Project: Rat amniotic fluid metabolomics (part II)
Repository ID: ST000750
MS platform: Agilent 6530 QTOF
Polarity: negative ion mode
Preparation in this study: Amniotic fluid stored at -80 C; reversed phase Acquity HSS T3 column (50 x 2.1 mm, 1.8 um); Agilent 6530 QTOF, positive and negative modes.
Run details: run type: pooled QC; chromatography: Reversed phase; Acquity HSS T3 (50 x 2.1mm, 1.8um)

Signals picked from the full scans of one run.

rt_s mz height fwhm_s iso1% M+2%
77 204.087 1.5e4 4 10 -
77 300.015 1.4e4 8 15 -
77 361.134 1.4e4 4 22 -
77 216.043 1.2e4 5 - -
77 441.082 7.7e3 6 28 39
77 240.060 6.8e3 5 - -
78 180.066 2.5e5 6 10 1
78 117.019 8.6e4 4 5 -
78 424.137 6.6e4 4 21 4
78 383.123 5.7e4 4 20 3
78 238.025 2.1e4 7 12 33
78 361.131 1.3e4 5 24 -
78 586.178 6.7e3 4 32 10
78 503.071 5.8e3 5 35 17
79 279.039 1.6e5 9 11 32
80 96.960 7.9e3 27 - -
80 282.038 5.9e3 9 - -
81 243.062 2.5e4 8 12 -
81 161.044 2.1e4 5 10 -
81 289.067 1.8e4 5 - -
81 189.040 4.6e4 5 - -
81 147.065 1.4e4 5 - -
81 333.094 1.0e4 5 - -
81 190.057 5.6e3 4 - -
83 171.027 1.1e4 6 - -
83 160.998 6.4e3 5 - -
83 222.988 5.8e3 5 - -
85 133.050 6.3e3 5 - -
86 162.839 6.6e3 15 - -
87 160.841 6.8e3 15 - -
87 188.002 5.8e3 8 - -
87 215.035 2.4e4 10 9 38
87 234.097 8.5e3 4 14 -
88 130.087 2.7e5 10 - -
88 462.240 1.6e4 10 25 -
88 255.959 7.5e3 10 - -
88 188.045 8.4e3 11 - -
88 179.055 7.6e3 13 - -
88 253.093 7.5e3 7 - -
88 226.074 7.3e3 11 - -
89 351.077 5.6e3 10 - -
89 310.149 6.8e3 11 - -
90 250.032 5.6e3 14 - -
92 131.090 1.8e4 10 - -
92 283.163 1.1e4 10 - -
93 198.074 2.9e4 11 - -
93 576.282 2.3e4 9 29 7
93 547.329 3.9e4 9 28 6
93 260.044 5.7e3 13 - -
93 266.057 5.5e3 13 - -
93 345.134 5.4e3 10 - -
94 204.087 2.0e4 4 - -
94 358.161 1.2e4 11 22 -
94 491.193 8.0e3 10 - -
94 273.073 1.7e4 12 16 -
94 147.066 1.5e4 4 - -
94 227.067 9.2e3 12 17 31
94 389.186 5.7e3 12 - -
95 103.040 9.9e3 9 - -
95 144.066 8.5e3 5 - -
96 263.044 4.7e4 19 12 33
99 129.060 6.0e4 9 - -
100 164.944 6.9e3 52 - -
100 317.099 6.3e3 7 - -
105 370.137 7.1e3 4 24 -
105 312.095 5.7e3 6 18 -
106 302.066 2.4e4 7 - -
106 145.051 1.0e4 6 9 -
106 304.063 8.6e3 7 - -
106 131.035 7.4e3 6 - -
109 267.073 1.7e4 5 15 -
110 160.043 5.8e4 6 9 6
110 228.031 1.1e4 7 11 -
110 218.002 6.6e3 6 - -
110 279.992 6.0e3 6 - -
121 215.033 6.1e3 35 - -
123 131.035 7.0e3 4 6 -
124 145.051 7.6e3 4 11 -
127 245.113 7.3e3 7 15 -
130 115.040 8.9e4 14 7 -
130 183.027 8.0e3 15 11 -
130 190.050 5.5e3 9 - -
130 207.077 1.3e4 8 13 -
131 373.125 7.9e3 6 18 -
131 293.054 7.7e3 9 14 38
135 365.135 1.1e4 10 18 -
138 174.956 1.1e4 46 5 -
144 309.109 7.2e3 7 19 -
144 284.015 6.5e3 10 - -
145 188.092 1.0e4 4 - -
145 131.035 7.3e3 7 10 -
145 233.062 6.9e3 10 13 -
146 565.196 1.0e4 8 - -
146 294.030 8.7e3 12 - -
146 419.047 5.6e3 9 - -
147 222.030 1.5e4 10 13 33
147 260.059 1.3e4 9 - -
147 351.133 4.6e4 8 21 4
147 593.146 7.0e3 8 37 11
148 245.113 9.5e3 4 - -
148 583.118 8.7e3 7 33 34
148 532.176 8.2e3 7 30 -
148 538.194 6.7e3 8 33 -
148 344.135 5.6e3 9 - -
148 164.071 9.1e5 7 10 1
148 683.268 1.0e5 7 40 9
148 712.221 7.2e4 7 43 10
148 232.059 5.8e4 10 - -
148 564.193 3.1e4 8 - -
148 413.103 1.6e4 8 23 5
148 329.150 1.0e4 7 22 -
148 147.043 9.2e3 5 13 -
148 548.147 5.4e3 8 34 -
148 547.141 5.4e3 7 - -
149 419.118 1.1e4 9 - -
149 188.986 1.3e5 7 7 5
150 117.055 7.6e3 12 10 -
165 277.059 4.0e4 8 12 33
165 287.088 2.1e4 8 15 3
165 174.956 1.4e4 40 - -
165 241.083 7.1e3 9 20 -
168 309.109 6.6e3 4 18 -
169 165.032 8.3e3 7 - -
173 117.056 1.1e4 8 8 -
180 172.991 6.4e4 6 8 -
180 414.084 6.0e3 5 21 -
187 354.078 6.2e3 25 - -
191 348.061 7.5e3 23 - -
195 286.091 4.1e4 23 - -
196 338.049 6.5e3 23 - -
197 218.104 1.1e6 12 10 1
197 437.215 7.3e5 4 19 4
197 459.197 1.3e5 6 20 5
197 254.080 8.1e4 12 10 31
197 694.272 1.5e4 4 28 9
197 700.288 1.4e4 5 31 12
197 88.041 1.0e4 13 - -
197 316.071 8.8e3 13 - -
197 527.180 6.1e3 8 30 -
197 517.155 5.8e3 14 23 41
197 935.363 5.8e3 5 45 14
197 276.062 1.6e4 24 - -
197 521.166 7.7e3 12 27 7
197 287.094 5.5e3 23 - -
198 278.060 5.7e3 23 13 -
199 212.002 1.2e4 7 12 6
207 174.956 1.5e4 14 - -
209 185.043 5.4e3 11 - -
210 117.056 3.2e4 12 7 -
210 257.100 5.5e3 2 - -
212 218.103 2.2e4 8 12 -
212 254.080 5.6e3 7 14 -
214 273.065 1.1e4 9 - -
214 299.071 6.3e3 8 - -
214 491.122 5.9e3 7 32 72
214 429.155 3.8e4 5 29 75
214 411.163 1.2e4 5 21 5
214 241.055 1.2e4 5 14 19
215 203.083 3.3e5 6 13 35
215 407.173 7.7e4 5 27 75
215 271.070 2.8e4 9 - -
215 239.060 1.7e4 5 - -
215 238.085 9.8e3 7 - -
215 433.146 5.9e3 6 27 -
215 657.221 5.7e3 5 37 40
215 651.205 5.3e3 5 39 43
215 202.108 4.6e4 6 - -
215 261.041 1.7e4 7 16 72
216 333.040 6.2e3 9 - -
219 382.100 5.5e3 5 - -
229 181.050 1.9e4 6 11 -
229 203.002 1.1e4 4 9 5
232 254.081 6.7e4 5 13 30
232 218.104 6.0e4 5 12 1
232 264.110 9.6e3 5 15 -
258 129.056 2.3e5 7 7 1
258 281.101 1.4e4 5 16 -
258 259.013 5.5e3 8 11 -
259 197.043 2.0e4 9 - -
259 187.014 8.7e3 8 8 32
264 153.019 8.2e3 7 - -
268 332.059 1.5e4 5 16 38
268 342.087 5.5e3 4 28 10
275 259.130 2.4e4 11 13 -
282 281.100 3.2e4 5 14 -
282 129.056 4.8e5 6 6 1
282 259.014 8.1e3 12 15 -
283 187.014 1.2e4 12 - -
283 197.043 3.0e4 12 10 -
287 178.051 8.2e3 8 18 -
299 232.119 9.3e3 7 14 -
302 293.114 1.6e4 11 16 -
317 205.025 2.4e4 8 9 -
317 266.995 6.8e3 7 11 -
318 137.037 2.9e4 7 9 -
318 297.064 2.0e4 7 17 -
319 194.996 1.1e4 10 13 34
323 187.007 1.0e4 6 10 -
329 131.071 5.5e3 7 10 -
331 212.979 8.5e4 7 5 -
331 168.989 6.2e4 7 4 -
336 192.066 5.6e3 6 13 -
339 411.127 8.8e3 5 18 -
366 131.071 1.3e4 9 12 -
376 243.080 1.5e4 6 14 7
381 131.071 1.4e4 9 7 -
382 361.129 1.3e4 6 22 6
388 249.088 7.7e3 6 18 -
396 345.134 1.6e4 7 23 5
422 165.055 1.1e4 8 - -
430 172.097 7.0e3 6 - -
445 345.135 6.1e4 5 22 4
446 413.122 6.3e3 6 26 -
449 165.033 5.6e3 8 14 -
459 145.042 8.3e3 5 12 -
463 206.082 8.4e3 5 15 -
470 119.036 5.5e3 309 - -
484 112.986 2.1e4 292 - -
484 174.956 1.8e4 226 - -
490 201.022 8.4e4 22 9 6
492 137.024 2.0e4 11 8 -
493 201.109 7.9e3 3 - -
493 202.108 6.4e3 8 16 -
501 242.943 5.4e3 224 - -
509 481.108 9.1e3 4 - -
511 691.278 1.5e6 5 45 12
511 345.135 1.4e6 6 21 3
511 713.260 2.1e5 5 40 10
511 381.111 1.1e5 6 21 33
512 775.228 1.0e4 7 48 15
512 816.142 5.6e3 4 47 76
514 413.122 5.5e4 9 21 -
514 475.092 1.3e4 9 29 5
514 781.242 8.0e3 9 45 -
514 543.080 5.8e3 5 28 8
515 403.093 1.2e4 10 23 36
524 236.092 8.3e3 5 15 -
536 483.125 5.9e3 5 24 -
536 347.150 1.7e5 5 20 4
536 415.137 2.2e4 5 24 5
536 383.126 1.7e4 5 23 40
536 695.307 9.3e3 4 46 16
536 477.108 5.5e3 5 27 -
537 405.108 6.5e3 5 25 38
556 297.098 2.3e4 6 18 5
599 487.306 7.5e3 6 24 34
647 187.097 1.1e4 5 11 -
702 253.050 5.4e3 5 24 -
712 966.001 8.8e3 1314 - -
714 359.125 8.2e3 5 27 -
873 421.187 6.1e4 5 24 5
873 411.158 5.4e4 5 23 33
873 293.140 9.1e3 5 24 -
873 251.093 5.4e3 7 - -
895 253.144 1.0e4 12 17 -
907 221.118 6.6e3 6 16 -
910 193.087 6.7e3 8 13 -
922 277.144 5.5e3 5 23 -
928 391.213 9.3e3 5 24 -
929 381.184 8.5e3 5 26 38
940 313.119 6.4e3 5 19 -
943 514.284 8.0e3 12 35 11
949 159.102 4.1e4 5 10 2
949 307.119 2.4e4 5 18 -
949 329.101 6.4e3 5 19 -
949 307.118 2.5e4 5 17 -
952 242.176 1.7e4 5 16 -
970 294.184 1.0e4 6 18 36
971 272.187 7.6e3 6 14 -
996 267.114 5.6e3 5 22 -
1040 309.171 1.5e4 5 21 4
1046 293.175 2.4e4 5 21 -
1059 349.238 9.3e3 5 23 6
1062 293.175 1.7e4 5 18 4
1074 541.338 1.1e4 5 36 9
1074 531.309 6.1e3 4 30 40
1098 660.168 1.0e4 6 43 13
1108 267.114 1.4e4 9 21 -
1112 514.285 1.1e4 11 27 11
1132 349.237 6.2e3 5 22 -
1137 541.339 2.6e4 5 33 8
1137 531.310 1.1e4 5 36 40
1151 119.036 8.0e3 735 8 -
1174 525.344 1.0e5 5 31 6
1174 515.315 3.4e4 5 29 34
1184 233.154 1.1e4 5 22 -
1191 277.181 1.4e4 5 20 3
1194 525.345 6.4e5 5 31 6
1194 515.316 1.3e5 5 31 35
1194 995.661 3.5e4 4 62 51
1205 375.181 1.5e4 5 25 -
1207 277.147 5.5e3 4 22 -
1252 174.956 2.3e4 810 - -
1276 164.927 5.4e3 787 - -
1280 512.300 7.0e3 4 32 10
1282 271.228 1.4e4 5 19 -
1287 265.149 1.3e4 24 - -
1291 242.943 7.2e3 789 - -
1295 512.300 5.5e4 4 27 5
1295 502.270 8.1e3 4 33 44
1295 580.287 5.4e3 4 32 -
1297 271.227 8.6e3 4 - -
1300 538.315 1.3e4 4 30 -
1306 586.315 1.2e4 4 35 9
1306 199.170 6.1e3 4 - -
1307 562.314 1.8e4 4 30 -
1308 378.248 1.1e4 7 25 -
1310 538.315 9.5e4 8 27 6
1310 528.286 1.4e4 8 28 38
1310 606.302 8.2e3 8 33 -
1312 450.262 7.9e3 4 28 -
1313 297.153 1.6e4 28 - -
1314 585.343 7.1e3 3 34 8
1317 564.331 5.6e4 3 29 6
1317 554.302 8.7e3 3 30 36
1319 588.332 1.2e5 3 31 7
1319 578.303 1.7e4 3 34 39
1319 526.315 1.3e4 3 25 -
1319 656.319 9.7e3 3 36 -
1319 476.279 7.1e3 3 - -
1319 612.331 1.3e4 3 36 9
1320 500.279 5.0e4 3 30 6
1321 524.279 4.7e4 3 31 -
1323 297.243 2.1e4 8 22 -
1323 134.893 7.3e3 48 - -
1325 554.302 2.4e4 3 29 34
1325 632.319 1.2e4 4 31 9
1325 564.332 2.1e5 3 30 6
1325 367.244 8.5e3 4 - -
1326 588.332 4.8e5 3 30 6
1326 578.302 4.5e4 4 32 36
1326 612.330 4.5e4 4 35 8
1326 656.318 1.9e4 4 37 10
1326 300.262 1.1e4 7 13 -
1326 674.276 6.4e3 4 46 -
1326 718.287 6.1e3 4 43 13
1326 476.278 2.9e4 3 29 6
1326 660.261 6.2e3 5 53 19
1327 500.279 1.8e5 3 27 5
1327 524.279 1.6e5 4 28 5
1327 568.266 7.9e3 4 34 -
1327 592.266 7.4e3 3 32 8
1327 249.185 7.1e3 5 16 -
1327 299.259 5.5e4 7 - -
1328 540.332 1.2e5 3 28 6
1328 367.231 7.8e4 3 26 -
1328 530.302 1.6e4 4 30 37
1328 608.319 8.0e3 3 28 9
1329 452.279 1.0e4 3 23 -
1332 116.928 2.0e4 153 14 -
1335 614.346 6.5e3 3 35 -
1335 670.289 1.1e4 4 33 12
1335 598.290 7.3e3 5 27 38
1336 540.332 6.8e5 4 27 5
1336 530.303 7.0e4 4 26 34
1336 608.320 3.3e4 4 27 7
1336 626.277 1.0e4 4 47 13
1336 173.926 9.4e3 7 - -
1336 271.227 9.3e3 3 17 -
1336 526.294 8.7e3 3 - -
1336 612.262 8.4e3 5 - -
1336 480.309 6.5e3 4 30 -
1336 400.213 5.8e3 3 31 -
1336 452.279 4.6e4 3 23 4
1336 129.936 9.0e3 12 - -
1336 947.612 8.9e3 3 43 14
1336 676.306 7.1e3 5 38 -
1337 566.347 3.0e4 4 31 -
1338 478.294 1.0e4 3 28 -
1338 502.294 7.0e3 4 30 -
1339 163.897 5.8e3 54 - -
1340 614.346 1.2e4 3 38 -
1341 526.294 2.0e4 3 31 -
1342 590.346 3.0e4 3 29 7
1343 397.275 1.3e4 3 29 -
1343 528.309 6.3e3 3 30 -
1343 566.348 2.8e5 3 29 6
1343 556.318 3.4e4 3 32 37
1343 634.334 1.8e4 4 35 -
1343 415.249 1.3e4 4 - -
1343 696.304 6.3e3 4 37 -
1343 652.292 5.4e3 3 43 18
1344 478.295 4.9e4 3 27 5
1344 275.200 5.4e3 2 - -
1346 271.228 7.1e4 4 19 -
1346 339.215 6.0e3 4 23 -
1347 227.202 1.3e5 3 14 2
1347 295.189 2.1e4 3 18 -
1347 327.126 1.8e4 3 34 7
1347 357.157 1.2e4 4 20 -
1347 273.209 1.1e4 3 19 -
1347 356.129 8.3e3 4 - -
1347 346.101 7.0e3 4 - -
1347 559.476 6.2e3 4 37 24
1347 539.357 6.1e3 3 - -
1347 375.133 5.7e3 4 21 -
1347 425.147 5.5e3 3 24 -
1347 477.392 5.4e3 3 - -
1347 573.490 7.4e3 4 44 15
1348 528.310 1.8e4 3 33 10
